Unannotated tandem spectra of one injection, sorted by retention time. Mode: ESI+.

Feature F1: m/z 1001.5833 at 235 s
201.161 2
337.252 2
450.264 30
451.271 9
462.268 8
463.271 3
468.280 4
480.276 100
481.281 26
482.274 8
498.289 10
499.292 3
516.297 3

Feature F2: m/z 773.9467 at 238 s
462.265 8
463.270 2
480.276 100
481.279 29
482.278 9
498.286 13
499.291 4
516.297 6

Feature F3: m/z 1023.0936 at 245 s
462.267 4
480.276 100
481.280 29
482.279 9
498.287 41
499.289 12
500.277 3
516.296 19
517.304 6
518.301 2
1013.587 5
1014.606 3
1015.581 2

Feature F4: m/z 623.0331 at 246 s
125.992 5
269.937 4
287.948 4
289.943 7
290.926 5
291.939 4
311.947 4
329.957 4
331.952 12
333.948 4
351.960 8
352.947 4
353.956 4
373.967 5
393.970 23
395.967 5
413.976 15
415.973 13
455.987 20
457.984 6
475.992 23
477.989 37
478.988 5
540.006 100
541.007 11
558.018 34
559.022 4
623.032 88

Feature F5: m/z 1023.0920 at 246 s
462.264 4
480.276 100
481.280 29
482.276 10
483.279 2
498.286 45
499.288 13
500.287 4
516.298 28
517.301 8
518.301 2
995.578 3
1013.577 8
1014.587 4
1015.595 2

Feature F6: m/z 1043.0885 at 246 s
462.268 7
463.276 2
464.281 2
480.276 100
481.281 29
482.284 10
498.287 40
499.292 10
500.288 4
516.300 27
517.304 8
518.298 3
520.273 3
538.279 14
539.289 5
540.308 3

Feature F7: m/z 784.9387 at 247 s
126.018 4
175.148 5
201.163 4
337.252 4
462.271 25
463.269 6
464.282 54
465.285 20
466.285 4
478.242 4
480.201 9
480.279 100
481.219 5
481.278 28
482.275 14
498.267 5
498.298 6
499.279 5
500.267 4
502.264 5
504.284 7
504.318 8
518.197 7
521.278 4
522.288 6
538.267 5
539.312 5
540.314 4

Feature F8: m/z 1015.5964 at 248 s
201.164 2
339.267 3
462.265 5
464.281 100
465.284 32
466.285 9
478.263 2
480.275 41
481.281 13
482.289 15
483.293 5
498.288 4
500.298 3
516.295 2
522.288 4

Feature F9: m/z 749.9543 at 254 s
339.267 3
464.281 100
465.285 30
466.282 9
482.293 12
483.296 4
500.303 2

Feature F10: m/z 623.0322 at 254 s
125.991 4
269.936 4
287.943 4
289.943 7
290.926 4
291.939 5
331.956 12
333.947 4
351.961 8
353.956 5
373.966 4
393.969 24
395.967 5
413.977 12
415.971 15
455.987 21
457.978 7
475.994 24
477.989 42
478.982 5
540.006 99
541.010 10
558.017 38
559.022 4
623.032 100

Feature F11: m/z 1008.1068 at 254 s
464.280 100
465.285 30
466.281 16
467.284 8
468.289 3
480.276 17
481.279 5
482.292 43
483.293 14
484.294 6
485.293 3
498.288 6
500.302 20
501.307 5
502.303 3
504.279 3
516.294 5
522.285 30
523.290 8
524.289 2
999.602 7
1000.617 5
1001.605 2

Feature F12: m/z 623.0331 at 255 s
269.935 4
287.945 6
289.943 6
290.927 4
291.940 4
311.947 4
329.959 4
331.954 13
333.950 4
351.955 9
353.956 5
373.964 4
393.969 25
395.966 5
413.976 14
415.971 14
455.988 22
457.983 7
475.991 24
477.989 45
478.984 4
540.005 99
541.009 12
558.016 33
559.023 4
623.032 100

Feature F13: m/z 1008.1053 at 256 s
464.280 100
465.285 35
466.282 17
467.286 6
468.284 4
480.276 17
481.279 6
482.293 47
483.298 15
484.296 6
485.297 3
498.283 6
499.290 2
500.227 2
500.302 18
501.306 5
502.300 2
504.280 4
516.299 5
522.285 35
523.289 11
524.286 2
999.607 9
1000.601 5
1001.597 2

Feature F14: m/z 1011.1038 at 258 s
464.280 100
465.284 29
466.279 9
480.276 17
481.280 5
482.292 38
483.296 12
484.295 3
498.292 6
500.301 13
501.308 4
504.275 4
516.300 3
522.285 45
523.287 14
524.285 4
999.605 6
1000.601 4

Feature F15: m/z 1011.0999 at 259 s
464.281 100
465.286 28
466.284 10
467.282 2
480.276 14
481.279 3
482.291 45
483.296 13
484.297 3
486.265 2
498.285 5
500.304 14
501.307 5
504.275 5
516.295 3
522.285 49
523.288 13
524.290 5
999.606 8
1000.612 6
1001.604 2

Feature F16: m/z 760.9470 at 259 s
148.004 3
201.168 2
339.263 3
464.281 100
465.286 37
466.282 10
467.287 3
480.279 11
481.287 4
482.288 14
483.296 5
486.193 2
486.263 20
487.267 5
500.309 3
504.277 24
505.276 8
506.271 2
522.164 2
522.283 51
523.290 18
524.296 5

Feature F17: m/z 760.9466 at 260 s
126.023 2
148.004 3
208.067 3
339.268 3
464.144 2
464.281 100
465.283 32
466.285 9
467.288 2
480.269 6
481.282 3
482.292 14
483.291 4
486.263 20
487.262 6
500.299 3
504.275 22
505.279 8
522.284 47
523.230 3
523.288 13
524.294 4

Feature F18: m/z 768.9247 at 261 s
175.148 2
201.166 4
208.065 4
339.268 6
464.128 3
464.277 100
465.194 2
465.285 30
466.284 11
482.291 9
486.261 4
502.228 6
503.238 3
504.270 4
522.291 10

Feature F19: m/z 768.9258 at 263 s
201.164 5
208.065 3
215.178 3
339.269 4
340.261 3
464.280 100
465.284 27
466.278 7
467.281 2
480.277 2
482.228 2
482.289 8
486.264 3
502.229 7
504.274 5
522.282 8
523.290 2

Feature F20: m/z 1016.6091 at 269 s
339.265 3
464.281 100
465.285 31
466.283 10
467.284 2
480.276 14
481.274 4
482.291 18
483.292 5
486.265 2
500.301 4
504.276 5
522.284 13
523.284 4
524.292 3
965.508 6
966.513 3

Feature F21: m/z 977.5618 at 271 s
126.023 2
208.063 3
335.233 4
336.238 3
339.267 3
340.268 2
342.168 3
353.189 2
353.245 12
354.176 3
354.255 4
460.251 11
463.265 2
464.152 2
464.283 100
465.282 22
466.282 7
478.157 3
478.261 92
479.266 30
480.263 12
482.217 2
482.294 6

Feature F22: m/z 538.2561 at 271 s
95.017 2
123.083 2
148.007 2
151.108 2
161.129 2
185.137 2
189.165 2
215.170 3
226.171 2
229.196 2
255.211 4
261.189 2
273.164 3
283.191 2
329.250 7
342.161 2
383.294 2
441.310 2
464.253 2
502.223 13
503.240 4
518.196 6
520.240 24
521.240 12
522.253 4
529.228 2
536.209 2
538.250 100

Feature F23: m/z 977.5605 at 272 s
126.025 6
161.129 3
175.150 2
201.168 4
208.063 4
335.194 2
335.237 5
336.240 2
339.269 5
353.250 11
354.243 5
382.202 3
460.249 4
464.284 100
465.202 3
465.281 26
466.276 9
478.170 4
478.260 91
479.261 31
480.264 10
482.290 11
483.312 3
500.312 3

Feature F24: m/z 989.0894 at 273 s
450.263 3
464.283 100
465.192 3
465.283 38
466.285 9
467.287 2
478.260 45
479.185 2
479.270 11
480.269 6
481.260 2
482.294 43
483.293 10
484.293 2
500.303 15
501.311 4
502.301 2
522.285 3

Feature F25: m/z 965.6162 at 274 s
319.240 4
337.247 15
338.253 5
412.284 100
413.284 28
414.280 4
430.292 58
431.296 18
432.299 3
448.305 21
449.307 6
464.281 33
465.284 10
466.319 20
467.316 6
482.293 2
522.278 3

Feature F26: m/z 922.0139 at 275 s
123.122 1
174.127 1
253.187 1
339.270 2
340.263 1
355.172 1
362.257 1
372.258 1
407.248 1
420.308 1
421.220 1
423.276 1
462.107 1
464.210 1
464.279 13
465.172 1
465.287 4
466.282 1
482.289 1
483.293 1
486.221 1
565.961 1
566.948 1
677.946 1
677.979 1
790.002 4
790.997 1
922.014 100

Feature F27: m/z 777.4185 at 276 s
148.009 2
161.133 2
175.146 2
189.169 2
339.270 6
340.272 3
354.173 3
464.282 100
465.285 38
466.279 8
480.282 3
482.291 14
483.297 3
486.258 4
487.273 3
500.294 3
502.236 3
504.281 6
516.204 2
518.204 18
519.181 4
519.213 6
520.197 5
522.293 9
523.305 3
536.213 6
538.237 2
544.246 2

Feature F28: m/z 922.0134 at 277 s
161.135 1
201.167 2
215.188 1
337.249 1
339.278 1
372.295 2
420.349 4
421.352 2
464.279 35
465.171 1
465.286 11
466.281 3
467.281 1
480.271 11
481.276 4
482.292 10
483.298 1
486.275 2
498.279 1
500.307 3
501.305 1
504.284 2
522.269 2
677.981 1
678.022 1
678.953 1
789.989 2
922.014 100

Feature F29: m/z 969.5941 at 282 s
339.265 4
452.281 10
453.287 4
464.281 100
465.284 29
466.281 8
482.291 10
483.299 2

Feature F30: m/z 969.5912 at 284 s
339.267 4
452.281 11
453.289 4
464.282 100
465.285 30
466.284 8
482.293 10
483.289 3
500.307 2

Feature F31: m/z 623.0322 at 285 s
253.194 21
269.938 5
271.205 12
274.928 4
287.949 7
289.944 7
291.932 4
329.959 3
331.953 11
333.950 4
351.960 10
373.964 4
393.971 24
395.967 4
413.303 4
413.976 16
415.973 13
416.960 5
447.237 14
455.988 21
457.982 7
475.994 24
477.989 41
478.987 6
540.006 100
541.008 10
558.018 34
623.031 97

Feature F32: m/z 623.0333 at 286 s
253.195 34
254.200 6
271.205 15
287.199 4
289.944 6
290.928 4
329.952 4
331.952 11
351.957 9
353.958 7
373.960 5
393.969 22
395.965 5
411.977 4
413.307 4
413.974 15
415.968 16
447.237 14
455.985 21
457.978 6
475.992 23
477.988 40
478.988 5
540.006 98
541.008 12
558.018 32
559.009 4
623.033 100

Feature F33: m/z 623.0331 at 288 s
253.195 4
269.932 5
271.206 4
287.948 5
289.944 8
290.928 4
291.939 5
311.949 4
329.955 4
331.951 13
351.958 10
353.957 5
373.966 5
391.978 5
393.969 24
395.968 4
411.978 5
413.975 17
415.973 16
416.957 4
455.987 21
457.985 7
475.993 26
477.988 35
540.006 100
541.009 11
558.020 35
623.034 93

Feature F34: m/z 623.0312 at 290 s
125.991 4
287.947 5
289.944 5
290.930 4
291.934 4
329.961 4
331.955 11
333.952 4
351.957 10
352.943 5
353.955 5
373.965 6
393.970 22
395.969 6
413.978 16
415.974 18
444.363 4
455.985 22
457.981 8
475.993 22
477.990 39
478.980 4
540.007 100
541.009 13
558.016 32
559.023 4
623.032 98

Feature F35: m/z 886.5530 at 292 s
126.021 5
163.114 3
208.064 3
217.157 3
335.232 10
336.240 4
342.173 4
353.249 25
354.251 4
373.275 5
444.305 19
445.272 3
445.314 7
452.295 8
460.248 11
461.256 3
462.284 7
462.322 17
463.316 4
464.279 10
474.270 3
478.123 3
478.261 100
479.265 33
480.190 3
480.260 10
481.268 4
492.277 4

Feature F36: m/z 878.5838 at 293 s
126.021 6
135.114 2
255.211 2
285.255 7
309.253 6
310.257 3
327.265 7
328.262 3
339.267 2
452.176 3
452.279 100
453.280 29
454.282 10
455.278 3
464.203 3
464.280 12
465.286 6
482.289 7
483.286 3

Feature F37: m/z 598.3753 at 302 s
120.009 9
123.116 6
130.050 21
138.025 13
145.105 7
147.106 5
161.131 5
162.021 100
163.024 7
164.017 5
175.148 6
180.031 15
187.141 6
201.164 7
203.179 6
213.164 7
229.195 5
254.196 6
255.206 12
256.219 7
257.226 5
383.330 13
415.297 6
555.256 6
559.278 7
573.261 7
578.283 6
596.274 8

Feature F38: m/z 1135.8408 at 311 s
325.254 7
326.253 3
343.262 100
344.265 26
345.272 6
361.273 15
362.274 3
464.282 4
609.350 2
622.028 2

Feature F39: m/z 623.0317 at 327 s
245.934 4
247.928 4
255.211 6
268.990 4
274.933 4
282.274 7
289.942 8
331.949 13
333.944 4
351.958 9
353.944 4
373.966 5
393.969 19
395.963 5
411.978 6
413.975 12
415.970 17
416.967 4
455.982 19
457.984 7
475.994 22
477.989 43
478.978 5
540.005 96
541.013 14
558.020 32
559.021 5
623.032 100

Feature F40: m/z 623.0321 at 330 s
125.992 5
245.935 5
255.211 10
287.944 4
289.944 7
290.920 5
331.954 10
333.948 4
349.964 5
351.960 9
353.955 4
354.937 4
373.965 5
393.970 23
395.962 4
413.975 13
415.975 13
449.261 4
455.990 18
457.986 7
475.993 18
477.987 41
478.986 7
540.005 100
541.009 13
558.018 26
559.022 4
623.029 91

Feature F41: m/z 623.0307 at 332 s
204.974 4
248.977 5
267.943 5
269.936 7
289.943 5
291.937 5
309.951 5
329.956 6
331.954 12
333.952 5
351.958 11
352.948 4
353.957 6
373.962 5
393.971 29
395.965 5
397.307 28
411.977 5
413.974 18
415.975 12
455.985 19
457.980 7
475.993 26
477.990 44
540.006 100
541.010 14
558.019 38
623.029 90

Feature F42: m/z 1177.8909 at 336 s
339.268 3
357.276 100
358.281 26
359.285 4
375.286 11
376.297 3

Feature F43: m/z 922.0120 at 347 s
105.078 3
235.189 2
274.077 2
282.284 6
363.295 3
383.326 3
418.348 4
437.199 3
457.333 5
458.323 3
459.266 3
459.331 3
462.266 3
483.262 3
485.322 3
487.330 2
488.315 3
491.278 3
503.272 3
524.260 3
528.387 2
529.349 3
531.273 4
544.248 2
618.322 3
620.420 3
789.996 4
922.020 100

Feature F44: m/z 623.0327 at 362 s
245.937 4
289.943 8
290.929 5
291.943 6
311.952 4
329.958 5
331.952 13
333.950 4
349.972 4
351.953 8
391.977 4
393.973 26
395.972 4
413.975 12
415.973 13
455.985 18
456.986 5
457.981 7
475.996 25
477.928 5
477.987 37
478.995 7
540.006 97
541.007 14
557.930 4
558.014 26
559.020 4
623.035 100

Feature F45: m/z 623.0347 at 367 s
247.934 4
289.945 7
290.925 4
291.938 4
311.946 4
329.951 4
331.953 12
333.946 3
351.954 8
352.947 4
353.953 5
391.977 3
393.969 20
395.972 4
413.973 12
415.973 16
455.930 3
455.986 17
457.971 4
475.994 20
477.988 32
478.984 4
540.005 100
541.007 13
558.015 25
559.011 4
623.032 90

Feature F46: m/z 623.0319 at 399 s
125.992 4
245.941 5
269.936 4
274.930 4
287.947 7
289.944 8
311.945 5
331.948 14
349.959 4
351.956 10
352.946 4
373.966 5
393.969 22
395.970 5
413.975 13
415.972 12
455.992 21
457.989 9
475.991 24
477.988 43
478.986 6
493.999 4
496.004 4
540.008 98
541.002 11
558.015 32
559.009 4
623.032 100

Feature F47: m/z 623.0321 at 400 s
125.989 6
245.934 5
274.934 5
287.950 6
289.941 7
290.925 6
291.935 5
309.952 6
329.959 5
331.950 13
333.951 4
351.963 9
353.945 5
373.962 6
393.968 24
394.981 5
395.967 5
413.977 18
415.974 9
455.987 20
457.980 5
475.992 26
477.992 41
478.977 5
540.005 100
541.009 11
558.018 31
623.032 83

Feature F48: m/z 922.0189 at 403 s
105.067 5
134.997 6
185.070 6
208.074 6
254.284 6
267.225 5
301.048 5
301.108 6
301.134 16
438.218 5
471.347 8
619.239 5
653.374 9
864.214 5
922.009 100

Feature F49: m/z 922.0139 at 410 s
158.967 4
168.924 5
181.106 5
184.077 5
236.927 5
279.031 5
300.134 5
301.107 8
301.138 15
302.144 4
344.270 5
381.306 5
466.297 6
522.294 4
544.274 6
667.489 5
677.986 5
922.016 100

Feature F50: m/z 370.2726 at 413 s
143.095 7
160.072 17
161.129 8
165.162 5
175.154 9
188.069 35
200.145 9
203.183 8
216.185 5
216.980 7
217.185 6
264.260 8
283.262 8
309.201 8
311.252 5
311.291 20
312.257 7
312.292 12
329.246 11
368.300 6
370.272 100

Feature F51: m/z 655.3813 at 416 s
161.134 5
163.131 4
175.151 7
181.011 11
184.076 6
187.148 6
191.180 5
198.972 5
199.021 100
200.023 7
215.179 7
217.031 54
243.219 5
257.220 4
301.142 5
303.194 4
311.272 4
393.327 8
393.358 12
395.345 4
411.362 6
413.377 4
435.357 6
453.357 8
479.339 15
480.343 10
621.992 4
655.388 50

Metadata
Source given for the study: animalia
Instrument: maXis
Preparation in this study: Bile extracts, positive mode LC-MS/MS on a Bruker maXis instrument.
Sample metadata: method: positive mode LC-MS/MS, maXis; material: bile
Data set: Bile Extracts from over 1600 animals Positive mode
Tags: Bile Acids, Animals, Bile Salts
